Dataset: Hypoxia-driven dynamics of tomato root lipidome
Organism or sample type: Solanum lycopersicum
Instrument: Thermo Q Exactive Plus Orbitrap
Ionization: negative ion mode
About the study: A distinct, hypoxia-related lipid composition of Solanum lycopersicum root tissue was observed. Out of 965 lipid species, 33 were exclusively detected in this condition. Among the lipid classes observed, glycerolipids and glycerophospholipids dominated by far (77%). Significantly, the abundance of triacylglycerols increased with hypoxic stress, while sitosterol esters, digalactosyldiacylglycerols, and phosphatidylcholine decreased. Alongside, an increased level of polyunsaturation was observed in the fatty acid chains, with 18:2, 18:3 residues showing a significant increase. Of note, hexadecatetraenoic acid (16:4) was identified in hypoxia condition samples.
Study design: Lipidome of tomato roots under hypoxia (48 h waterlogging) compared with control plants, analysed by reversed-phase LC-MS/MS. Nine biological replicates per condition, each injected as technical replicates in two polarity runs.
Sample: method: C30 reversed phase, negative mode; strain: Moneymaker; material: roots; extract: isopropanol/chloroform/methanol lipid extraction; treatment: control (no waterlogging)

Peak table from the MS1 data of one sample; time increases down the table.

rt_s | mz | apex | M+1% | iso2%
1178 | 856.607 | 1.5e5 | 45 | -
1178 | 115.915 | 1.1e5 | - | -
1178 | 112.998 | 9.4e4 | - | -
1178 | 178.883 | 5.9e4 | - | -
1182 | 100.925 | 3.9e5 | - | -
1182 | 121.028 | 3.1e5 | - | -
1182 | 158.968 | 1.1e5 | - | -
1186 | 206.883 | 1.1e5 | - | -
1188 | 872.639 | 4.6e5 | 54 | 15
1188 | 113.023 | 2.9e5 | - | -
1188 | 154.014 | 4.8e4 | - | -
1188 | 284.867 | 4.8e4 | - | -
1190 | 112.988 | 3.2e5 | - | -
1190 | 112.946 | 2.9e5 | - | -
1190 | 128.927 | 2.0e5 | - | -
1190 | 112.980 | 1.9e5 | - | -
1190 | 114.989 | 1.9e5 | - | -
1190 | 142.980 | 1.1e5 | - | -
1190 | 116.034 | 1.0e5 | - | -
1190 | 112.998 | 1.0e5 | - | -
1190 | 146.938 | 9.7e4 | - | -
1190 | 111.007 | 7.3e4 | - | -
1190 | 112.991 | 7.3e4 | - | -
1190 | 105.018 | 6.4e4 | - | -
1190 | 114.018 | 5.1e4 | - | -
1190 | 185.118 | 4.9e4 | - | -
1191 | 112.981 | 2.0e5 | - | -
1191 | 856.652 | 1.4e5 | 50 | -
1191 | 158.892 | 8.5e4 | - | -
1191 | 127.002 | 5.1e4 | - | -
1193 | 127.039 | 9.9e4 | - | -
1195 | 826.598 | 1.9e5 | 50 | -
1196 | 858.666 | 6.0e4 | - | -
1198 | 914.613 | 4.8e4 | - | -
1199 | 116.924 | 8.6e4 | - | -
1201 | 130.928 | 3.0e5 | - | -
1201 | 840.613 | 9.5e4 | 54 | -
1201 | 158.892 | 8.3e4 | - | -
1201 | 144.927 | 6.8e4 | - | -
1203 | 784.587 | 3.8e5 | 51 | 16
